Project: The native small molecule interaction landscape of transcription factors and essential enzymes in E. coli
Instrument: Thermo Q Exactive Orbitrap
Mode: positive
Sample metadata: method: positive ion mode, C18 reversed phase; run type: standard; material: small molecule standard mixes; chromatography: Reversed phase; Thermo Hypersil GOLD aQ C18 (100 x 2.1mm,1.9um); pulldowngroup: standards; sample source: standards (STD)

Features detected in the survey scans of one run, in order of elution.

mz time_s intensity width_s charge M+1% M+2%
511.146 213 2.9e5 6 1 35 -
353.032 213 2.8e5 7 - - -
330.959 213 2.8e5 4 - - -
281.033 213 2.7e5 5 - - -
481.400 213 2.4e5 8 - - -
405.047 213 2.4e5 4 - - -
389.973 213 2.3e5 4 - - -
393.027 213 2.3e5 5 - - -
351.009 213 2.0e5 5 - - -
417.968 213 2.0e5 4 - - -
334.995 213 2.0e5 5 - - -
639.187 213 2.0e5 7 - - -
283.048 213 1.9e5 4 - - -
171.744 213 1.8e5 4 - - -
153.018 213 1.8e5 4 - - -
379.030 213 1.8e5 4 - - -
394.005 213 1.7e5 5 - - -
384.992 213 1.7e5 5 - - -
365.024 213 1.7e5 5 - - -
176.958 213 1.7e5 5 - - -
375.994 213 1.5e5 6 - - -
365.014 213 1.4e5 4 - - -
275.057 213 1.4e5 7 - - -
394.976 213 1.3e5 4 - - -
232.099 213 1.2e5 6 - - -
384.947 213 1.2e5 4 - - -
347.013 213 1.2e5 4 - - -
484.872 213 1.2e5 5 - - -
332.957 213 1.1e5 4 - - -
289.072 213 1.1e5 6 - - -
365.051 213 1.0e5 4 - - -
213.817 213 9.5e4 4 - - -
325.068 213 8.9e4 4 - - -
411.037 213 8.5e4 4 - - -
420.050 213 7.9e4 4 - - -
739.125 213 7.9e4 6 - - -
359.043 213 7.5e4 4 - - -
386.944 213 7.5e4 5 - - -
320.100 213 6.5e4 11 - - -
455.081 213 6.3e4 6 - - -
304.904 213 6.1e4 19 - - -
376.106 213 6.1e4 5 - - -
256.840 213 5.8e4 18 - - -
211.133 213 5.5e4 20 - - -
488.943 213 5.5e4 6 - - -
403.989 214 3.2e5 5 - - -
370.064 214 3.0e5 8 2 47 -
480.212 214 2.3e5 6 - - -
238.097 214 1.8e5 11 - - -
487.211 214 1.6e5 7 - - -
353.079 214 1.1e5 8 - - -
370.931 214 8.8e4 4 - - -
168.917 214 5.7e4 35 - - -
236.034 215 3.9e5 6 - - -
384.099 215 1.2e5 5 - - -
205.070 215 1.2e5 6 - - -
169.086 215 8.3e4 84 - - -
249.110 215 6.7e4 6 - - -
304.299 215 5.0e4 10 - - -
261.024 216 3.0e5 7 - - -
691.152 216 2.9e5 4 - - -
372.160 216 2.7e5 7 1 35 -
738.128 216 1.4e5 9 - - -
275.039 216 1.1e5 6 - - -
693.150 216 9.6e4 4 - - -
519.240 216 6.9e4 8 - - -
314.855 216 6.5e4 6 - - -
459.130 217 4.2e5 5 - - -
469.107 217 3.9e5 6 - - -
279.138 217 3.8e5 5 - - -
251.143 217 3.6e5 5 - - -
534.154 217 3.6e5 5 1 37 -
313.179 217 3.6e5 5 - - -
717.198 217 3.5e5 4 1 37 -
225.127 217 3.3e5 5 - - -
199.111 217 3.0e5 5 - - -
211.111 217 2.8e5 5 - - -
266.167 217 2.4e5 5 - - -
197.096 217 2.3e5 5 - - -
297.147 217 2.3e5 13 - - -
185.096 217 2.2e5 4 - - -
491.155 217 2.0e5 5 - - -
161.096 217 2.0e5 5 - - -
250.068 217 1.9e5 6 - - -
315.195 217 1.8e5 5 - - -
369.186 217 1.8e5 4 - - -
221.096 217 1.8e5 5 - - -
241.158 217 1.8e5 5 - - -
529.110 217 1.6e5 5 - - -
213.127 217 1.6e5 4 - - -
520.139 217 1.6e5 4 - - -
471.103 217 1.6e5 6 - - -
453.206 217 1.6e5 5 - - -
443.114 217 1.6e5 5 - - -
163.075 217 1.5e5 7 - - -
477.180 217 1.3e5 4 - - -
385.219 217 1.3e5 4 - - -
158.072 217 1.3e5 3 - - -
345.606 217 1.3e5 18 - - -
227.143 217 1.2e5 4 - - -
387.196 217 1.2e5 4 - - -
323.162 217 1.2e5 5 - - -
397.109 217 1.2e5 4 - - -
464.207 217 1.1e5 5 - - -
159.080 217 1.0e5 6 - - -
187.111 217 1.0e5 5 - - -
379.099 217 1.0e5 4 - - -
163.111 217 9.3e4 8 - - -
415.119 217 8.3e4 4 - - -
447.186 217 8.2e4 4 - - -
157.065 217 6.5e4 4 - - -
607.055 218 4.1e5 5 1 33 -
363.216 218 3.8e5 4 - - -
446.197 218 3.2e5 4 1 23 -
399.156 218 3.1e5 5 - - -
214.089 218 3.1e5 5 - - -
655.121 218 2.6e5 6 - - -
451.096 218 2.2e5 5 - - -
492.143 218 2.2e5 5 - - -
597.026 218 1.9e5 5 - - -
341.174 218 1.7e5 5 - - -
221.153 218 1.5e5 7 - - -
179.106 218 1.3e5 8 - - -
217.105 218 1.2e5 15 - - -
332.025 218 9.2e4 4 - - -
328.065 218 8.0e4 5 - - -
277.917 218 6.3e4 9 - - -
274.897 218 5.5e4 8 - - -
289.089 219 3.8e5 4 - - -
311.071 219 3.7e5 5 - - -
389.104 219 2.9e5 6 1 28 -
284.266 219 5.3e4 21 - - -
389.013 220 3.8e5 5 - - -
295.927 220 7.9e4 10 - - -
225.060 220 6.5e4 6 - - -
386.176 221 2.5e5 6 1 31 -
287.163 221 2.3e5 7 - - -
405.159 221 1.3e5 22 - - -
199.036 221 1.2e5 6 - - -
212.052 221 1.2e5 5 - - -
196.827 221 1.1e5 6 - - -
213.060 221 9.3e4 5 - - -
224.052 221 6.4e4 5 - - -
236.878 221 6.0e4 7 - - -
167.106 221 5.2e4 29 - - -
452.248 221 4.8e4 9 - - -
180.080 221 4.7e4 4 - - -
346.144 222 1.3e5 6 - - -
313.123 222 1.1e5 5 - - -
239.076 222 7.4e4 6 - - -
342.148 222 5.8e4 13 - - -
298.150 222 5.4e4 7 - - -
267.268 222 5.2e4 11 - - -
201.865 222 5.2e4 7 - - -
259.046 222 3.9e5 6 - - -
329.010 222 2.9e5 5 - - -
392.993 222 2.8e5 6 - - -
482.127 222 2.7e5 5 - - -
269.023 222 2.1e5 6 - - -
445.131 222 2.1e5 6 - - -
247.062 222 1.8e5 5 - - -
183.099 222 1.6e5 5 - - -
251.013 222 1.3e5 5 - - -
272.143 222 1.3e5 9 - - -
283.077 222 1.2e5 5 - - -
252.243 222 1.1e5 7 - - -
357.005 222 1.1e5 4 - - -
293.050 222 1.1e5 4 - - -
689.203 222 9.7e4 14 1 58 -
310.999 222 8.7e4 4 - - -
243.031 222 8.6e4 4 - - -
328.134 222 8.6e4 5 - - -
376.980 222 6.3e4 4 - - -
368.947 222 5.8e4 5 - - -
471.110 223 4.1e5 4 1 25 -
354.026 223 3.9e5 4 - - -
566.088 223 3.9e5 4 - - -
219.067 223 3.4e5 5 - - -
245.069 223 3.3e5 6 - - -
345.992 223 3.2e5 5 - - -
293.068 223 3.1e5 6 - - -
570.049 223 2.6e5 4 - - -
215.036 223 2.4e5 6 - - -
397.024 223 2.4e5 5 - - -
446.139 223 2.0e5 6 - - -
178.050 223 2.0e5 4 - - -
267.319 223 1.8e5 4 - - -
329.140 223 1.6e5 5 - - -
340.049 223 1.4e5 5 - - -
187.041 223 1.3e5 4 - - -
247.102 223 1.2e5 6 - - -
341.030 223 1.1e5 4 - - -
360.017 223 1.1e5 4 - - -
311.023 223 1.1e5 4 - - -
330.314 223 1.1e5 4 - - -
263.106 223 9.6e4 5 - - -
277.057 223 9.4e4 5 - - -
260.044 223 9.3e4 4 - - -
211.075 223 9.2e4 4 - - -
239.070 223 9.2e4 4 - - -
288.065 223 9.0e4 4 - - -
249.091 223 8.7e4 4 - - -
265.037 223 8.2e4 5 - - -
277.095 223 7.7e4 4 - - -
374.032 223 7.1e4 4 - - -
205.052 223 6.8e4 4 - - -
197.153 223 6.6e4 7 - - -
264.207 223 5.8e4 4 - - -
285.273 223 5.5e4 6 - - -
170.096 223 5.4e4 6 - - -
207.138 223 4.1e4 7 - - -
415.223 224 3.6e5 4 - - -
609.280 224 2.6e5 5 - - -
455.946 224 2.5e5 5 - - -
201.057 224 7.6e4 4 - - -
271.263 224 6.0e4 9 - - -
179.949 224 3.6e4 7 - - -
199.180 225 5.5e4 43 - - -
171.533 226 3.0e5 5 - - -
250.086 226 2.2e5 4 - - -
209.117 226 1.3e5 5 - - -
173.078 226 1.3e5 9 - - -
474.096 227 4.3e5 4 - - -
636.002 227 3.6e5 4 - - -
531.072 227 2.7e5 4 - - -
484.132 227 2.2e5 4 - - -
195.138 227 9.1e4 13 - - -
504.099 228 4.1e5 4 - - -
363.052 228 4.0e5 6 - - -
193.076 228 3.7e5 4 - - -
646.034 228 3.4e5 4 1 37 -
353.131 228 3.3e5 3 - - -
173.096 228 2.9e5 4 - - -
289.158 228 2.7e5 4 - - -
288.086 228 2.6e5 3 - - -
215.106 228 2.6e5 4 - - -
407.102 228 2.6e5 3 - - -
531.123 228 2.5e5 4 - - -
578.118 228 2.4e5 4 - - -
263.143 228 2.4e5 4 - - -
197.071 228 2.4e5 5 - - -
251.575 228 2.4e5 4 - - -
275.142 228 2.4e5 4 - - -
225.127 228 2.2e5 3 - - -
257.092 228 2.1e5 3 - - -
446.656 228 2.1e5 3 - - -
524.149 228 2.0e5 3 - - -
222.103 228 2.0e5 4 - - -
530.138 228 1.9e5 5 - - -
452.088 228 1.9e5 5 - - -
607.235 228 1.8e5 4 - - -
151.629 228 1.7e5 4 - - -
484.110 228 1.7e5 6 - - -
161.096 228 1.4e5 5 - - -
331.115 228 1.3e5 6 - - -
269.092 228 1.3e5 3 - - -
184.052 228 1.2e5 4 - - -
431.162 228 1.2e5 4 - - -
177.091 228 1.2e5 8 - - -
159.080 228 1.2e5 4 - - -
222.078 229 4.2e5 4 - - -
445.052 229 4.1e5 5 1 33 -
154.065 229 4.0e5 4 - - -
180.068 229 4.0e5 4 - - -
272.105 229 3.8e5 4 - - -
509.146 229 3.8e5 3 - - -
301.158 229 3.7e5 4 - - -
566.160 229 3.6e5 5 - - -
378.165 229 3.6e5 5 - - -
243.112 229 3.6e5 4 - - -
181.076 229 3.5e5 5 - - -
515.128 229 3.3e5 6 - - -
171.080 229 3.2e5 4 - - -
270.100 229 3.0e5 4 - - -
222.055 229 3.0e5 4 - - -
218.081 229 3.0e5 4 - - -
457.153 229 2.9e5 4 - - -
463.096 229 2.9e5 5 - - -
273.086 229 2.9e5 3 - - -
639.061 229 2.8e5 4 - - -
286.094 229 2.7e5 4 - - -
167.073 229 2.6e5 5 - - -
178.065 229 2.5e5 4 - - -
185.096 229 2.5e5 3 - - -
523.162 229 2.2e5 3 - - -
495.169 229 2.1e5 5 - - -
442.046 229 2.1e5 3 - - -
179.060 229 2.0e5 3 - - -
226.074 229 2.0e5 3 - - -
213.065 229 2.0e5 3 - - -
505.151 229 1.9e5 3 - - -
227.081 229 1.9e5 4 - - -
561.152 229 1.8e5 4 - - -
213.127 229 1.7e5 3 - - -
285.100 229 1.6e5 3 - - -
256.060 229 1.6e5 4 - - -
226.632 229 1.6e5 3 - - -
517.126 229 1.0e5 3 - - -
320.294 229 9.7e4 8 - - -
646.103 229 8.5e4 3 - - -
466.104 230 2.3e5 3 - - -
370.162 230 2.3e5 3 - - -
405.176 230 1.5e5 7 - - -
490.173 231 3.3e5 4 - - -
213.146 231 2.6e5 4 - - -
209.153 231 2.4e5 4 - - -
545.206 231 1.9e5 4 - - -
322.115 231 1.6e5 10 - - -
323.021 231 2.3e5 4 - - -
245.078 231 1.6e5 4 - - -
447.108 232 3.9e5 3 - - -
320.068 232 3.7e5 4 - - -
448.093 232 3.0e5 4 - - -
172.096 232 2.3e5 4 - - -
213.078 232 2.3e5 4 - - -
499.048 232 1.9e5 6 - - -
347.091 232 1.8e5 4 - - -
212.070 232 1.6e5 5 - - -
185.083 232 1.1e5 6 - - -
230.889 232 6.2e4 11 - - -
156.044 232 6.1e4 4 - - -
465.178 233 4.3e5 5 - - -
509.076 233 3.6e5 4 - - -
323.057 233 3.4e5 4 - - -
192.093 233 2.7e5 6 - - -
231.116 233 2.6e5 6 - - -
193.101 233 2.5e5 6 - - -
386.139 233 2.5e5 6 - - -
209.529 233 2.4e5 7 - - -
184.154 233 2.4e5 4 - - -
419.136 233 2.3e5 5 - - -
276.174 233 2.3e5 13 - - -
292.205 233 2.2e5 7 - - -
202.077 233 2.1e5 6 - - -
207.117 233 2.0e5 6 - - -
363.109 233 1.9e5 4 - - -
472.163 233 1.9e5 7 - - -
192.057 233 1.7e5 4 - - -
239.060 233 1.7e5 7 - - -
331.084 233 1.7e5 6 - - -
217.101 233 1.6e5 6 - - -
184.075 233 1.4e5 6 - - -
215.085 233 1.2e5 5 - - -
504.188 233 1.2e5 4 - - -
266.057 233 1.2e5 5 - - -
162.063 233 1.1e5 4 - - -
164.026 233 1.0e5 4 - - -
171.044 233 8.5e4 4 - - -
181.236 233 7.3e4 5 - - -
382.050 234 3.3e5 3 - - -
561.119 234 2.7e5 4 - - -
313.016 234 2.7e5 4 - - -
345.042 234 2.6e5 5 - - -
354.029 234 2.5e5 4 - - -
359.057 234 2.5e5 6 - - -
293.048 234 2.2e5 4 - - -
444.922 234 2.0e5 4 - - -
443.081 234 1.7e5 5 - - -
308.013 234 1.7e5 4 - - -
295.041 234 1.7e5 4 - - -
297.057 234 1.6e5 4 - - -
501.045 234 1.6e5 6 - - -
414.076 234 1.5e5 5 - - -
199.031 234 1.3e5 5 - - -
389.365 234 1.3e5 5 - - -
467.174 234 1.2e5 4 - - -
347.107 234 1.1e5 5 - - -
263.035 234 1.1e5 4 - - -
167.085 234 7.3e4 4 - - -
311.059 235 3.9e5 4 - - -
350.023 235 3.8e5 4 - - -
325.036 235 3.8e5 4 - - -
467.157 235 3.6e5 4 - - -
283.041 235 3.5e5 5 - - -
181.101 235 2.7e5 5 - - -
323.076 235 2.7e5 4 - - -
281.025 235 2.2e5 4 - - -
270.542 235 2.2e5 4 - - -
261.109 235 2.1e5 4 - - -
272.128 235 1.9e5 4 - - -
467.959 235 1.8e5 5 - - -
278.071 235 1.7e5 5 - - -
356.279 235 1.4e5 5 - - -
153.070 235 1.4e5 8 - - -
361.122 235 1.3e5 4 - - -
268.154 235 1.3e5 7 - - -
190.077 235 1.0e5 6 - - -
163.031 235 1.0e5 4 - - -
277.917 235 8.9e4 12 - - -
152.062 235 7.9e4 3 - - -
356.221 236 3.5e5 6 - - -
195.149 236 3.1e5 4 - - -
180.080 236 2.9e5 4 - - -
226.180 236 2.8e5 5 - - -
446.164 236 2.6e5 63 - - -
205.076 236 2.2e5 4 - - -
386.222 236 1.9e5 4 - - -
325.074 236 1.7e5 4 - - -
206.084 236 1.7e5 4 - - -
192.080 236 1.6e5 4 - - -
